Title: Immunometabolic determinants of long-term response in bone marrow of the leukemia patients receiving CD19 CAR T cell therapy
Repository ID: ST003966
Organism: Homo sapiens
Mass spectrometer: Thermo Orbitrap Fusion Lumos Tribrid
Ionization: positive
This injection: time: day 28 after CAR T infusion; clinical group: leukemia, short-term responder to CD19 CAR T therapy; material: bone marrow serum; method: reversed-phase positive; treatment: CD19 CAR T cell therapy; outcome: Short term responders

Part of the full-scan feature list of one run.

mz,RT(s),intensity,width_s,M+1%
1067.056,479,4.3e6,3,-
1219.204,479,3.2e6,3,-
1067.304,479,2.3e6,2,-
1218.918,479,2.2e6,4,-
948.495,479,2.1e6,4,-
1105.311,479,1.5e6,5,-
1066.555,479,1.4e6,3,97
264.159,479,3.3e6,9,-
1067.432,479,2.7e6,3,-
257.193,479,1.3e6,7,-
186.956,480,1.8e6,7,-
523.359,480,1.7e6,9,-
1088.685,480,1.1e6,5,-
139.988,480,1.1e6,6,-
145.035,480,9.3e5,5,-
125.986,480,8.8e5,5,-
560.401,480,7.2e5,3,-
154.990,480,6.2e5,4,-
255.178,480,1.8e6,7,-
113.964,480,1.4e6,7,-
169.977,480,1.3e6,7,-
271.172,480,9.4e5,6,-
111.020,481,1.7e6,7,-
128.951,481,1.2e6,6,-
1088.436,483,5.1e6,2,108
1025.289,483,5.0e6,6,-
1086.057,484,5.3e6,3,-
1438.404,484,5.1e6,6,246
1152.261,484,5.1e6,5,-
1449.409,484,4.8e6,5,-
1142.991,484,3.2e6,5,-
1170.400,484,3.1e6,4,-
915.896,484,2.9e6,5,-
1223.781,484,2.2e6,4,-
1338.225,484,5.4e6,3,-
1025.764,484,4.9e6,3,-
1142.323,484,4.7e6,6,-
1318.218,484,4.3e6,3,-
1015.406,484,4.1e6,4,-
1318.062,484,3.9e6,3,-
1070.930,484,3.8e6,4,-
1022.936,484,3.8e6,5,-
1160.861,484,3.5e6,6,-
959.831,484,3.3e6,3,-
1012.466,484,3.1e6,5,-
1236.422,484,3.0e6,4,-
1428.234,484,2.8e6,4,-
1097.187,484,2.4e6,6,-
1081.304,484,2.1e6,7,204
1448.909,485,5.3e6,4,199
1071.492,485,5.1e6,3,-
1161.860,485,4.9e6,3,-
1242.783,485,4.9e6,3,-
952.103,485,4.8e6,2,-
1081.742,485,4.8e6,4,-
1150.660,485,4.7e6,4,-
952.325,485,4.5e6,3,-
1226.204,485,4.1e6,5,-
1159.263,485,4.1e6,5,-
1025.527,485,4.1e6,5,-
1078.742,485,3.8e6,3,-
1233.636,485,3.6e6,5,-
1090.061,485,3.4e6,3,-
1097.312,485,3.1e6,6,-
1240.920,485,2.9e6,3,-
1160.997,485,2.8e6,7,-
1244.924,485,2.1e6,7,-
959.163,485,5.5e6,3,136
1224.416,485,5.1e6,5,-
1142.653,485,4.3e6,4,-
1007.993,485,3.8e6,5,-
1097.126,485,3.7e6,6,-
1081.682,485,3.5e6,7,-
1071.553,486,4.1e6,7,-
1427.983,486,3.7e6,4,-
1438.907,487,4.1e6,5,-
1162.128,487,3.6e6,3,-
1142.587,487,5.0e6,4,-
1086.183,488,2.5e6,2,-
1427.817,488,1.7e6,5,-
1337.686,488,1.9e6,4,-
1102.187,488,1.4e6,9,-
1088.437,488,1.3e6,4,-
139.075,490,3.5e6,7,-
1327.757,490,1.5e6,3,-
1102.440,490,8.9e5,6,-
1097.439,490,1.2e6,4,-
1025.646,490,1.1e6,5,-
1247.919,490,1.1e6,6,-
1158.591,490,7.7e5,4,-
1009.875,491,1.3e6,4,-
1245.067,491,1.0e6,5,-
383.152,491,3.6e6,2,-
334.186,491,1.1e6,4,-
244.191,492,4.0e6,2,-
266.173,492,2.7e6,2,-
186.956,492,1.6e6,54,-
1008.227,493,7.3e5,3,-
1023.056,494,1.3e6,7,-
145.035,494,9.4e5,35,-
1086.180,495,8.3e5,3,-
315.134,495,6.5e5,2,-
214.253,496,1.3e6,4,-
235.181,497,2.6e6,95,-
1438.823,497,1.1e6,3,-
1101.934,497,8.2e5,5,-
662.469,497,6.7e5,5,-
257.226,498,3.6e6,2,-
214.180,498,1.5e6,4,-
1142.591,498,1.4e6,4,-
706.495,498,6.6e5,4,-
750.521,498,6.3e5,4,-
236.162,498,6.2e5,2,-
448.306,498,2.7e6,2,-
284.961,498,1.5e6,3,-
286.958,498,1.3e6,3,-
488.298,498,1.3e6,2,-
1142.720,498,1.0e6,4,-
1079.496,498,8.9e5,10,-
1305.529,498,7.0e5,2,-
1244.784,498,5.9e5,5,-
200.237,499,2.1e6,2,-
1449.322,499,1.0e6,5,-
342.264,499,4.4e6,3,-
414.300,499,3.0e6,2,-
1087.437,499,1.2e6,6,-
450.319,499,9.3e5,3,-
1242.712,499,7.1e5,5,-
1078.991,500,1.0e6,11,-
1071.173,500,8.5e5,7,-
230.248,500,3.7e6,2,-
1327.909,500,1.1e6,4,-
1438.735,500,6.6e5,5,-
1337.913,500,5.7e5,8,-
1170.406,501,7.5e5,6,-
1328.064,502,1.0e6,5,-
181.086,502,5.2e6,2,-
223.097,502,2.9e6,2,-
297.186,502,7.0e5,26,-
199.169,502,5.9e5,41,-
290.269,503,3.5e6,3,-
1438.487,503,6.9e5,5,-
1023.407,503,8.7e5,10,-
302.196,503,6.8e5,11,-
1159.995,503,6.0e5,5,-
1242.566,504,1.1e6,4,-
1337.763,505,6.2e5,7,-
128.951,505,1.1e6,55,-
1102.063,505,6.1e5,4,-
224.063,506,5.0e6,3,-
127.067,506,2.2e6,2,-
169.977,506,1.2e6,48,-
102.034,506,8.1e5,72,-
1151.127,506,7.1e5,2,-
293.173,506,6.3e5,6,-
385.183,506,5.9e5,7,-
342.264,507,1.8e6,3,-
295.170,507,1.2e6,38,-
126.136,507,1.0e6,97,-
1023.173,507,8.5e5,3,-
257.193,509,3.1e6,43,-
214.253,509,1.4e6,2,-
239.183,509,9.4e5,40,-
523.359,510,3.3e6,66,-
583.756,511,5.5e6,2,-
605.237,511,8.0e5,2,-
1242.277,511,6.3e5,6,-
356.280,511,1.7e6,2,-
137.987,512,7.4e5,58,-
125.986,514,9.7e5,64,-
368.279,515,1.4e6,2,-
278.139,515,8.8e5,6,-
408.121,518,1.0e6,2,-
497.343,518,3.4e6,64,-
1159.529,518,5.7e5,4,-
250.178,519,2.6e6,5,17
211.169,519,7.1e5,5,-
193.159,519,6.5e5,5,-
530.371,519,5.7e5,6,-
422.100,520,2.5e6,2,-
269.211,520,8.8e5,5,-
318.191,522,1.1e6,10,-
394.295,522,1.1e6,2,-
256.181,522,8.0e5,48,-
167.013,523,6.7e5,65,-
442.338,523,6.7e5,7,-
223.064,524,2.4e6,3,-
302.306,524,1.4e6,2,-
615.315,524,7.4e5,2,-
518.322,524,6.3e5,42,-
255.159,525,2.1e6,3,-
195.138,525,6.5e5,4,-
178.290,525,7.6e5,6,-
497.171,525,6.0e5,6,-
381.189,525,5.8e5,78,-
225.149,526,8.8e5,2,-
583.255,526,7.4e5,2,-
383.104,527,7.7e5,3,-
124.087,527,8.0e5,25,-
343.296,528,6.9e5,2,-
